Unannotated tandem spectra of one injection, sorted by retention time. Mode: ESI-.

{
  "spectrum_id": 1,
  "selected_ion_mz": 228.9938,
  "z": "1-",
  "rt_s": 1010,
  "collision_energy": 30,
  "ms2": {"68.9949": 104,"112.9854": 1000,"182.9886": 351}
}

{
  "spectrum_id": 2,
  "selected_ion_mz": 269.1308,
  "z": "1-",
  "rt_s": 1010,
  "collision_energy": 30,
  "ms2": {"62.9634": 1000,"63.9499": 56,"215.7489": 63,"269.1312": 989}
}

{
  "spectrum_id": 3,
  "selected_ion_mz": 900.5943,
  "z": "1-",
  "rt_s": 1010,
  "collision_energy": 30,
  "ms2": {"112.9858": 1000,"241.0129": 167,"255.2337": 166,"277.2174": 43,"279.2322": 204,"391.2272": 60,"833.5140": 43}
}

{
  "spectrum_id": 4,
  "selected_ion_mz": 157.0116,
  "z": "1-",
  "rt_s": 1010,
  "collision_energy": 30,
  "ms2": {"89.0239": 1000}
}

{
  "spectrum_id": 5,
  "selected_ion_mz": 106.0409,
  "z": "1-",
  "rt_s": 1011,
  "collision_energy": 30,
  "ms2": {"65.0138": 417,"80.0650": 63,"87.0491": 64,"96.8631": 57,"106.0410": 1000}
}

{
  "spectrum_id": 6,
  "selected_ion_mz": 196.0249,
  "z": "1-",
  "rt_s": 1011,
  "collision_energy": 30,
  "ms2": {"68.9948": 55,"88.9905": 51,"112.9855": 417,"127.9153": 51,"128.0353": 201,"130.9924": 1000,"137.9184": 80,"181.0017": 911,"196.0246": 449}
}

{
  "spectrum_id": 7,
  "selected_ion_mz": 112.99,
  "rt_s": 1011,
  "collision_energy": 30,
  "ms2": {"68.9951": 1000}
}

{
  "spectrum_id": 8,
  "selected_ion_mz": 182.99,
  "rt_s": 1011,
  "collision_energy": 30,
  "ms2": {"68.9951": 275,"112.9854": 1000}
}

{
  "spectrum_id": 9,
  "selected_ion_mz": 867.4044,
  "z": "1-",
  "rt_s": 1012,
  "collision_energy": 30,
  "ms2": {"65.0007": 1000,"69.0953": 219,"98.1333": 214,"112.9850": 908,"158.8537": 218,"187.8947": 205,"279.2336": 277,"448.4306": 213,"506.2327": 242,"523.3809": 223,"827.5407": 246}
}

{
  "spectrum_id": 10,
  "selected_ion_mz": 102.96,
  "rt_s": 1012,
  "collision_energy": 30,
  "ms2": {"59.0130": 447,"61.9876": 289,"74.9611": 1000,"102.9640": 217}
}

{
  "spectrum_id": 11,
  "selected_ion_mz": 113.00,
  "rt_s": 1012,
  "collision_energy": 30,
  "ms2": {"68.9950": 1000}
}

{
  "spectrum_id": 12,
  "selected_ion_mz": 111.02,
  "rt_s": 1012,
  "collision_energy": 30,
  "ms2": {"59.0131": 1000,"111.0197": 78}
}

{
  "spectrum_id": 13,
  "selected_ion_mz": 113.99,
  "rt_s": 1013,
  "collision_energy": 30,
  "ms2": {"68.9950": 1000}
}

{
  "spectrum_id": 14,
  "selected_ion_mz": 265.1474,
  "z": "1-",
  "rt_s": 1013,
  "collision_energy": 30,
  "ms2": {"61.9876": 126,"96.9595": 271,"112.9853": 177,"117.0196": 69,"176.9106": 33,"265.1475": 1000}
}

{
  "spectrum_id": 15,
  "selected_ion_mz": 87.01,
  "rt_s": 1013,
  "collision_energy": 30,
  "ms2": {"86.0070": 46,"87.0031": 1000,"87.0082": 778}
}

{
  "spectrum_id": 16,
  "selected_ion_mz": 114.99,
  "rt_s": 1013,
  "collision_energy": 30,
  "ms2": {"68.9951": 1000,"69.0978": 70,"69.9984": 517,"71.0131": 132,"72.1045": 64,"89.0140": 401}
}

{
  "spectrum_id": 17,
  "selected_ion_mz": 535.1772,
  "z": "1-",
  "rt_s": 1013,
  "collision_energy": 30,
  "ms2": {"91.0103": 40,"96.9758": 166,"96.9922": 156,"98.9718": 1000,"124.9714": 43,"257.8433": 46,"333.9159": 50,"353.3935": 46,"448.4403": 41,"449.1614": 247,"469.1675": 950,"470.1677": 166}
}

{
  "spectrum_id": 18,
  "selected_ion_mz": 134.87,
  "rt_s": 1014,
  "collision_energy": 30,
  "ms2": {"65.0134": 197,"97.9288": 147,"115.0207": 1000,"131.1676": 147}
}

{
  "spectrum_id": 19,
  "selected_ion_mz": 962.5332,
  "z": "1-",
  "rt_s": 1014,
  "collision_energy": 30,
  "ms2": {"92.1103": 89,"112.9857": 1000,"255.2337": 106,"279.2335": 125}
}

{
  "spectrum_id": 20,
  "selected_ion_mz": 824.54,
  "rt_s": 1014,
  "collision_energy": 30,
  "ms2": {"168.0431": 57,"277.2171": 1000,"278.2202": 73,"279.2330": 819,"280.2363": 70}
}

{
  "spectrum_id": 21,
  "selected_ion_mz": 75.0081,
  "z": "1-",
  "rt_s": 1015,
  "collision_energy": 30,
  "ms2": {"55.1272": 24,"57.2249": 21,"62.4172": 22,"72.9927": 28,"75.0081": 1000}
}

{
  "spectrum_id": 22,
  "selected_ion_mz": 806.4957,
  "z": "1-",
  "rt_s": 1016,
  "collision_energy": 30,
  "ms2": {"255.2335": 72,"279.2319": 1000,"280.2364": 86,"281.2477": 78,"282.2531": 55}
}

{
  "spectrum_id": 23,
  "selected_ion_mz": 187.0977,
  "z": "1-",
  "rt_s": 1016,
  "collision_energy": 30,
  "ms2": {"89.0240": 256,"125.0974": 961,"141.1299": 232,"171.0627": 295,"187.0981": 1000}
}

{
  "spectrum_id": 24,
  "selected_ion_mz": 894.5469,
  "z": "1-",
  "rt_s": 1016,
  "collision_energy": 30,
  "ms2": {"112.9858": 1000,"279.2319": 57}
}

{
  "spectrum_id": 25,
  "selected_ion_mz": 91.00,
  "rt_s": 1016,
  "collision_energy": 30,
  "ms2": {"52.8768": 1000,"78.2865": 928,"85.4842": 865}
}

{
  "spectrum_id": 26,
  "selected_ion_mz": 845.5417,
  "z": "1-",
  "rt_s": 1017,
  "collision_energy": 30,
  "ms2": {"123.8856": 121,"168.0427": 539,"225.0087": 196,"227.1455": 109,"266.2790": 105,"279.2329": 1000,"280.2386": 227,"297.2453": 95,"297.2795": 394,"416.1171": 115,"447.1519": 112,"785.6537": 409,"845.5424": 995}
}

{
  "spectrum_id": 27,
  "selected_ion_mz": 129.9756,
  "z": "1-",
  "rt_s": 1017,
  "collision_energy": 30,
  "ms2": {"61.9877": 1000}
}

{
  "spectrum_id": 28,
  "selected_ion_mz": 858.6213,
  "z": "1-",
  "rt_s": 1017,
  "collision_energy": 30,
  "ms2": {"168.0433": 106,"255.2337": 62,"279.2330": 1000,"280.2365": 117,"283.2644": 49,"307.2647": 92,"311.2957": 370}
}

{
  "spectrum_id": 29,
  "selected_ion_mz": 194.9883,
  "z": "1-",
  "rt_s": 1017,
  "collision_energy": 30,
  "ms2": {"130.9924": 1000,"181.0018": 182}
}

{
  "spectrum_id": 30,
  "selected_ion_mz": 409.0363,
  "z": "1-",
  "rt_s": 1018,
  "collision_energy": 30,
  "ms2": {"63.9608": 46,"92.1040": 187,"96.9759": 307,"98.9716": 1000,"124.9709": 58,"152.9853": 63,"169.0270": 178,"189.0339": 77,"199.2447": 58,"298.8961": 54,"323.0179": 921,"324.0220": 69,"343.0229": 94,"343.9292": 52}
}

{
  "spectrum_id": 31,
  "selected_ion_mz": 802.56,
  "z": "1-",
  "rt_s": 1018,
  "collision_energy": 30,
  "ms2": {"168.0431": 49,"255.2335": 372,"256.2369": 63,"277.2164": 93,"278.2209": 57,"279.2331": 1000,"280.2346": 85}
}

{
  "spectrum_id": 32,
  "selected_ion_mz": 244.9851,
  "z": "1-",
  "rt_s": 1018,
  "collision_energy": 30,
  "ms2": {"69.0674": 82,"80.0531": 105,"92.1094": 171,"174.9740": 107,"180.9894": 1000,"195.8969": 94,"197.0006": 91}
}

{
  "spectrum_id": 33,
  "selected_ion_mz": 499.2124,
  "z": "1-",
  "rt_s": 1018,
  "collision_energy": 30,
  "ms2": {"66.9837": 708,"72.1928": 649,"72.6350": 756,"346.4838": 786,"451.8559": 1000,"476.2111": 958}
}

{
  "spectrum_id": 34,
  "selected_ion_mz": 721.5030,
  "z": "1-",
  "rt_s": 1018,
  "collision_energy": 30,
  "ms2": {"152.9961": 61,"255.2336": 1000,"256.2364": 100}
}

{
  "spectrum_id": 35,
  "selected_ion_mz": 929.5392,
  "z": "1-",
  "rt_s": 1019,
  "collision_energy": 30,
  "ms2": {"92.1111": 212,"100.9673": 177,"112.9854": 240,"152.9955": 187,"223.0024": 146,"241.0128": 775,"279.2330": 867,"281.2494": 115,"283.2647": 1000,"419.2581": 214,"581.3118": 153,"711.2657": 116,"818.4289": 118,"861.5537": 536,"862.5505": 141}
}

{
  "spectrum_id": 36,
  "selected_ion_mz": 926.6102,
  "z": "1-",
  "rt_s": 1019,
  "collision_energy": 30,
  "ms2": {"100.9672": 240,"112.9856": 1000,"135.8999": 53,"213.9303": 51,"255.2338": 102,"279.2321": 91,"376.0715": 59,"587.3326": 69,"690.7206": 64,"715.5621": 59}
}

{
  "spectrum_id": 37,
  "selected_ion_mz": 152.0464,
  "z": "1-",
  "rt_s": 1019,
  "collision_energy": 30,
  "ms2": {"80.9649": 701,"83.0244": 580,"104.1168": 558,"109.0292": 912,"152.0467": 1000}
}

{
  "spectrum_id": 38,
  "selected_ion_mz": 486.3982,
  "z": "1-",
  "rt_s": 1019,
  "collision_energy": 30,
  "ms2": {"92.1024": 1000,"280.8473": 469,"347.8600": 521,"349.0055": 489}
}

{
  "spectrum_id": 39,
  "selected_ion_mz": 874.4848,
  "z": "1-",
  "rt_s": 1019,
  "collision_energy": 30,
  "ms2": {"112.9858": 114,"279.2331": 1000,"280.2354": 102}
}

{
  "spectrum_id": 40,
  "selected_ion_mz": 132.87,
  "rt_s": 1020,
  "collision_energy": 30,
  "ms2": {"68.9950": 9,"75.0079": 9,"115.0036": 26,"132.8679": 1000}
}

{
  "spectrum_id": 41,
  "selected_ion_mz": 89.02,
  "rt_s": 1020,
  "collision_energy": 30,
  "ms2": {"51.6833": 17,"59.0130": 40,"71.0131": 19,"89.0240": 1000}
}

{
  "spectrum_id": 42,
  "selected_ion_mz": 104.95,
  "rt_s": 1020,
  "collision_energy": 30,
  "ms2": {"50.1791": 395,"65.0136": 1000,"72.9930": 411,"89.8196": 420}
}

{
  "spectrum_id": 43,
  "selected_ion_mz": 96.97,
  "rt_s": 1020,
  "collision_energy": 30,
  "ms2": {"78.9585": 1000,"96.9694": 192}
}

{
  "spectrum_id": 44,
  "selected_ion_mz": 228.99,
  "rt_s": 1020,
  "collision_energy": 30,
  "ms2": {"68.9950": 87,"112.9857": 1000,"132.9922": 61,"182.9888": 338}
}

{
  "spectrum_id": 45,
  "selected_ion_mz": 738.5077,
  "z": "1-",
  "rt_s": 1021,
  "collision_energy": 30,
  "ms2": {"55.3895": 876,"63.2047": 1000,"73.3146": 836,"81.0685": 814,"88.8799": 889,"204.1608": 919}
}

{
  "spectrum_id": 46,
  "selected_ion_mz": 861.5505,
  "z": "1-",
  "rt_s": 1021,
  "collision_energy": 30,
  "ms2": {"121.8420": 845,"148.1797": 765,"295.9935": 917,"569.8904": 1000,"572.2308": 894,"740.7148": 986}
}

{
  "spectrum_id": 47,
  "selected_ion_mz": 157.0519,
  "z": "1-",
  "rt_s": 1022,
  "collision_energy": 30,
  "ms2": {"65.0138": 333,"65.9977": 42,"66.0090": 98,"77.0139": 45,"89.0141": 204,"90.0094": 270,"91.0297": 134,"92.0250": 126,"102.0097": 243,"106.0410": 79,"114.0099": 39,"115.0301": 376,"116.0254": 321,"117.0202": 39,"118.0410": 191,"129.0211": 72,"129.0335": 72,"130.0167": 45,"130.0282": 78,"130.0413": 527,"131.0360": 430,"157.0517": 1000}
}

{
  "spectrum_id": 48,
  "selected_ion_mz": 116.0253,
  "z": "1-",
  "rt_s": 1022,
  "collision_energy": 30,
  "ms2": {"65.0138": 311,"89.0140": 1000,"90.0092": 612,"116.0256": 798}
}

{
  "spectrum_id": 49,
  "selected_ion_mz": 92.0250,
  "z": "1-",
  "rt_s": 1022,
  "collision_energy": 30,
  "ms2": {"50.0028": 41,"65.0137": 1000,"65.9978": 59,"66.0090": 41,"92.0249": 353}
}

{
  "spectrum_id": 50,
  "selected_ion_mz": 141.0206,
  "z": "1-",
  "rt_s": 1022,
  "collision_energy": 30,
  "ms2": {"64.0060": 27,"65.0138": 90,"89.0140": 117,"90.0092": 225,"99.9255": 32,"102.0096": 52,"113.0143": 59,"114.0099": 618,"115.0132": 30,"115.0301": 209,"141.0206": 1000}
}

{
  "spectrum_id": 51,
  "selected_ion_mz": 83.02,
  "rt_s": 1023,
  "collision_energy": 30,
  "ms2": {"68.0010": 1000}
}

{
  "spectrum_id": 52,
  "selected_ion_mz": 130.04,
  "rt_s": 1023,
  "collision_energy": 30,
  "ms2": {"65.0138": 956,"65.9979": 64,"77.0140": 95,"89.0141": 1000,"90.0094": 169,"102.0223": 108,"103.0174": 345,"103.0298": 108,"104.0015": 46,"104.0253": 171,"130.0412": 959}
}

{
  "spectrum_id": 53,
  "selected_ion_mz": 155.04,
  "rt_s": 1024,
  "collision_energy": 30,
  "ms2": {"50.0026": 57,"65.0138": 406,"66.0089": 68,"74.0029": 111,"77.0137": 99,"89.0142": 667,"90.0094": 1000,"99.9256": 202,"101.0144": 444,"102.0097": 799,"109.9336": 79,"113.0146": 96,"114.0097": 340,"115.0301": 83,"116.0254": 233,"127.0176": 140,"128.0258": 955,"129.0207": 375,"129.0331": 328,"129.0457": 74}
}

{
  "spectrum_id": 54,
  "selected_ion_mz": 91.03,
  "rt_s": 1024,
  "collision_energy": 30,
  "ms2": {"50.0028": 78,"65.0138": 1000,"91.0298": 268}
}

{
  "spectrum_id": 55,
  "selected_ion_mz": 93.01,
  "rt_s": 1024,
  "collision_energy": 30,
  "ms2": {"65.0139": 1000,"65.9978": 170,"66.0089": 72,"66.0171": 67,"93.0090": 573}
}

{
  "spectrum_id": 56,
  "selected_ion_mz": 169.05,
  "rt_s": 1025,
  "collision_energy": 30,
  "ms2": {"65.0138": 287,"65.9979": 77,"66.0091": 150,"89.0139": 135,"90.0093": 227,"99.9253": 172,"102.0094": 150,"115.0177": 83,"115.0302": 283,"116.0256": 492,"117.0208": 42,"124.9441": 240,"128.0258": 70,"129.0214": 43,"129.0334": 124,"130.0286": 123,"140.0254": 133,"141.0204": 383,"142.0408": 1000,"143.0363": 905,"167.0368": 123,"169.0528": 567}
}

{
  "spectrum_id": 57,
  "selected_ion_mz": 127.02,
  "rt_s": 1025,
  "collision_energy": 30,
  "ms2": {"50.0026": 202,"69.0337": 43,"74.0029": 549,"76.0060": 148,"80.9162": 1000,"83.9537": 394,"85.0406": 49,"87.0193": 58,"99.9256": 825,"100.0062": 458,"100.9254": 66,"101.0145": 567,"102.0096": 86,"127.0177": 974}
}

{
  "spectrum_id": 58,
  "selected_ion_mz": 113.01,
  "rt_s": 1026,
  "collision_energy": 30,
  "ms2": {"68.9950": 189,"72.0084": 43,"82.0166": 170,"85.0291": 154,"86.0032": 1000,"87.0197": 61,"88.0063": 43}
}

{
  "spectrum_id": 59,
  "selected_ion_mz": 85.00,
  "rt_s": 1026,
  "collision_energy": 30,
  "ms2": {"52.9243": 21,"57.9925": 107,"62.0009": 19,"85.0039": 1000}
}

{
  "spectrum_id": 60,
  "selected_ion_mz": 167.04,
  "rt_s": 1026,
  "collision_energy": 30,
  "ms2": {"65.0137": 67,"66.0091": 43,"89.0141": 177,"90.0093": 104,"99.9255": 148,"102.0100": 51,"111.0197": 48,"116.0255": 279,"122.9649": 230,"139.0303": 43,"139.9547": 65,"140.0251": 1000,"141.0202": 280,"141.0292": 41,"141.0459": 49,"167.0361": 892}
}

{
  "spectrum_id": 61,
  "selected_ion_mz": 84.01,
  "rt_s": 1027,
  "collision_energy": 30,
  "ms2": {"83.0247": 1000,"84.0217": 16,"84.0281": 93}
}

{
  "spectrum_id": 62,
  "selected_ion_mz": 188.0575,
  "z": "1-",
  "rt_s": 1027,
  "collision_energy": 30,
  "ms2": {"65.0141": 759,"66.0092": 1000,"97.9887": 581,"99.9486": 809,"108.0685": 637}
}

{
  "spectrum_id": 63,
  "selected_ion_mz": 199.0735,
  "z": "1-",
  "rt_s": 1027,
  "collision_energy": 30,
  "ms2": {"71.4868": 1000,"91.7541": 901,"99.5847": 792,"194.8134": 812}
}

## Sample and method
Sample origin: Zea mays
Instrument: Thermo Q Exactive Orbitrap
Study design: Maize plants were grown under different temperature regimes (normal, hot day, hot day and hot night). Developing kernels were sampled at several days after pollination.
This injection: method: negative mode; time: 16 days after pollination; treatment: control temperature (normal day / normal night); material: Maize kernel; chromatography: Reversed phase; ACE Excel 2 C18-PFP (100 x 2.1mm, 2um)
Title: 2014 Biotron Experiment Metabolites
